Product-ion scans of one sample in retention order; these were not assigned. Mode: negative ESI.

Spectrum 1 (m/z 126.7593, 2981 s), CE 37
+++ > 30 %: [126.905]

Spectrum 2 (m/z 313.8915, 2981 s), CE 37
+++ > 30 %: [98.949 126.905]
+ ≤ 5 %: [82.954 181.091]

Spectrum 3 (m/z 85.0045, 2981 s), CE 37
+++ > 30 %: [85.005]
++ 5–30 %: [56.271]

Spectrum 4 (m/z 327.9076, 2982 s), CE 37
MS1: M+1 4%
+++ > 30 %: [126.905]
+ ≤ 5 %: [254.817]

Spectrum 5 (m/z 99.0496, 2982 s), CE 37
+++ > 30 %: [82.954]

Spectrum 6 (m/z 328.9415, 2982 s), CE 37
+++ > 30 %: [126.905]
++ 5–30 %: [98.949]

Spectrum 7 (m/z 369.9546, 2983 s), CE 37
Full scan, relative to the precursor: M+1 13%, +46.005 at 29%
+++ > 30 %: [126.905]
++ 5–30 %: [70.495]
+ ≤ 5 %: [50.139 97.390 165.658 288.498 354.046]

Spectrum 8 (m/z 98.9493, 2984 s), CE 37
+++ > 30 %: [98.949]
+ ≤ 5 %: [82.954]

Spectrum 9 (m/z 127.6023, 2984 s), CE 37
+++ > 30 %: [53.683 59.032 71.320 71.324 76.856 85.738 110.561]

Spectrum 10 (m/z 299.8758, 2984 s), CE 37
+++ > 30 %: [98.949]
++ 5–30 %: [126.905]

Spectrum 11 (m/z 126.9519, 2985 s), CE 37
+++ > 30 %: [126.905]
+ ≤ 5 %: [127.052]

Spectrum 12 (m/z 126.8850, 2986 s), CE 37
+++ > 30 %: [126.905]
+ ≤ 5 %: [127.048]

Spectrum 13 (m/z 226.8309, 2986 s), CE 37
+++ > 30 %: [99.926 226.831]
+ ≤ 5 %: [81.080 98.949 183.005]

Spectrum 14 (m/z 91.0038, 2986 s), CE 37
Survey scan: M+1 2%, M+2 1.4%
+++ > 30 %: [71.173]
++ 5–30 %: [55.218 63.310 82.994]

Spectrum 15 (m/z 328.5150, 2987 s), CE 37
+++ > 30 %: [126.905]
+ ≤ 5 %: [254.818]

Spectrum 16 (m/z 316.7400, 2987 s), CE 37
+++ > 30 %: [316.740]
++ 5–30 %: [126.905]
+ ≤ 5 %: [178.155 222.106]

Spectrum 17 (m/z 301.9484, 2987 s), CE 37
+++ > 30 %: [100.946 126.905]
+ ≤ 5 %: [70.944 70.948 102.056 174.077]

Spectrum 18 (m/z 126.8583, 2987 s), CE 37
+++ > 30 %: [126.905]
+ ≤ 5 %: [127.049]

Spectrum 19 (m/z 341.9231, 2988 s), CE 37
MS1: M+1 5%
+++ > 30 %: [126.905]
+ ≤ 5 %: [254.818]

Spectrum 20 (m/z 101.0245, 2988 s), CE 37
+++ > 30 %: [84.952]

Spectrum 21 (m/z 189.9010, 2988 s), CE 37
+++ > 30 %: [126.906]
++ 5–30 %: [67.993 84.408 92.154 168.194]

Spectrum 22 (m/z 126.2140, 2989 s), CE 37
+++ > 30 %: [66.846 71.170 71.174]

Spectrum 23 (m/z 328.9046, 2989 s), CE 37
+++ > 30 %: [126.905]
+ ≤ 5 %: [98.949]

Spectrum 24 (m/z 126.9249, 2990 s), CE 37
+++ > 30 %: [126.905]

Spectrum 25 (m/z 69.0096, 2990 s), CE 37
+++ > 30 %: [63.155 69.010]

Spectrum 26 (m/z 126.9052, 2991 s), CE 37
+++ > 30 %: [126.905]

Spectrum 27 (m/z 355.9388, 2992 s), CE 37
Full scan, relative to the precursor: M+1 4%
+++ > 30 %: [126.905]
+ ≤ 5 %: [71.035 254.818]

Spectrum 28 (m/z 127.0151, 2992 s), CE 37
+++ > 30 %: [126.905]
+ ≤ 5 %: [127.049]

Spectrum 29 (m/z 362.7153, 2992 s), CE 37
+++ > 30 %: [126.905 362.715]
++ 5–30 %: [94.977 108.927]

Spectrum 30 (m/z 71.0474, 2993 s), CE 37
+++ > 30 %: [59.169 65.551]

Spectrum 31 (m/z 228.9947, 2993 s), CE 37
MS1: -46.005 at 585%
+++ > 30 %: [79.743 90.934 117.495 152.951 165.890 170.730]

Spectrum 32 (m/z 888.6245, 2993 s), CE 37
+++ > 30 %: [65.027 103.912 223.024 391.876 439.990 633.680 649.961 704.240 865.373]

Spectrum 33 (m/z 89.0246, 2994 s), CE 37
+++ > 30 %: [57.363 89.025]

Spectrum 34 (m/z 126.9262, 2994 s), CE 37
+++ > 30 %: [126.905]
+ ≤ 5 %: [127.048]

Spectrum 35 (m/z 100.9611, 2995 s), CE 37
+++ > 30 %: [84.951]

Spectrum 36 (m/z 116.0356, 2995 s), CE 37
+++ > 30 %: [85.761 116.036]

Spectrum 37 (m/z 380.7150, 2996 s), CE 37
+++ > 30 %: [126.905]
++ 5–30 %: [380.715]

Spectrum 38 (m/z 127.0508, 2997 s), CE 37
+++ > 30 %: [126.905]

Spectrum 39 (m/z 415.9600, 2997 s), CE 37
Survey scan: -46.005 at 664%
+++ > 30 %: [126.905]
++ 5–30 %: [93.776]
+ ≤ 5 %: [77.536 95.545 144.994 160.822]

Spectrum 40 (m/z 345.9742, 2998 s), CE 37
+++ > 30 %: [69.079 82.045 100.946 231.120 250.052]

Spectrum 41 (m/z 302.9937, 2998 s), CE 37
+++ > 30 %: [71.105 126.905]
++ 5–30 %: [71.102 88.949 116.048 138.164 190.243 212.771]

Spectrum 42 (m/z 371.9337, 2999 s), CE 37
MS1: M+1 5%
+++ > 30 %: [126.905]

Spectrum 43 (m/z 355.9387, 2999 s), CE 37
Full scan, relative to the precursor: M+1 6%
+++ > 30 %: [126.905]
+ ≤ 5 %: [70.754 254.819]

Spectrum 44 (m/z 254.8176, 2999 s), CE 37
+++ > 30 %: [126.905]
++ 5–30 %: [254.818]

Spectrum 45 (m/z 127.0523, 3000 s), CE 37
+++ > 30 %: [126.905]

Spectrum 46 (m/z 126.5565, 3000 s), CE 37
+++ > 30 %: [126.905]

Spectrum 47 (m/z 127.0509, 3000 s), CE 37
+++ > 30 %: [126.905]

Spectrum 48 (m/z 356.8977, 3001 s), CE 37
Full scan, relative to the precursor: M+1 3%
+++ > 30 %: [126.905]
+ ≤ 5 %: [71.312]

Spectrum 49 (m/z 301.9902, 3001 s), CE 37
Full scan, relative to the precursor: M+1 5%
+++ > 30 %: [126.905]
++ 5–30 %: [100.946]
+ ≤ 5 %: [102.056]

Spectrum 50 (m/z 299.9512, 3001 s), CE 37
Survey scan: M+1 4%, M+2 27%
+++ > 30 %: [98.949 126.905]
++ 5–30 %: [254.818]

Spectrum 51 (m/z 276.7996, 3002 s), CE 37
+++ > 30 %: [126.905 276.800]

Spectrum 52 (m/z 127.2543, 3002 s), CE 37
+++ > 30 %: [126.905]
+ ≤ 5 %: [127.049]

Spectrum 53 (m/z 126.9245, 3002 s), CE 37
+++ > 30 %: [126.905]
+ ≤ 5 %: [127.049]

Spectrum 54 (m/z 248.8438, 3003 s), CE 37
+++ > 30 %: [98.949]
++ 5–30 %: [126.905 248.844]
+ ≤ 5 %: [58.079 188.147]

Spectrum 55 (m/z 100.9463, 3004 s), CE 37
+++ > 30 %: [100.946]
+ ≤ 5 %: [70.991 84.951]

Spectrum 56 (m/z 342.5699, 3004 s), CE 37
+++ > 30 %: [126.905]

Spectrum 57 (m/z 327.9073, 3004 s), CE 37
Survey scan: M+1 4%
+++ > 30 %: [126.905]
+ ≤ 5 %: [70.999 98.949 254.818]

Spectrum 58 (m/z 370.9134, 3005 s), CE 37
+++ > 30 %: [126.905]
+ ≤ 5 %: [71.505 97.383 126.213]

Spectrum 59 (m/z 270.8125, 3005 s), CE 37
+++ > 30 %: [126.905]
+ ≤ 5 %: [54.226 65.863 209.583 251.555 270.813]

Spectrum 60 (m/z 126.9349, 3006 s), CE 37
+++ > 30 %: [126.905]
+ ≤ 5 %: [127.051]

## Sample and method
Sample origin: Mus musculus
Instrument: Thermo Q Exactive Plus Orbitrap
Time: 60 min after glutamine
Genotype: GLS2 knockout
Treatment: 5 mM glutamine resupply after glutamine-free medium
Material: primary hepatocytes
This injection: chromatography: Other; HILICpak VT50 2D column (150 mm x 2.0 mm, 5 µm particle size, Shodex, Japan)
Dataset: GLS2KO vs WT mouse hepatocytes
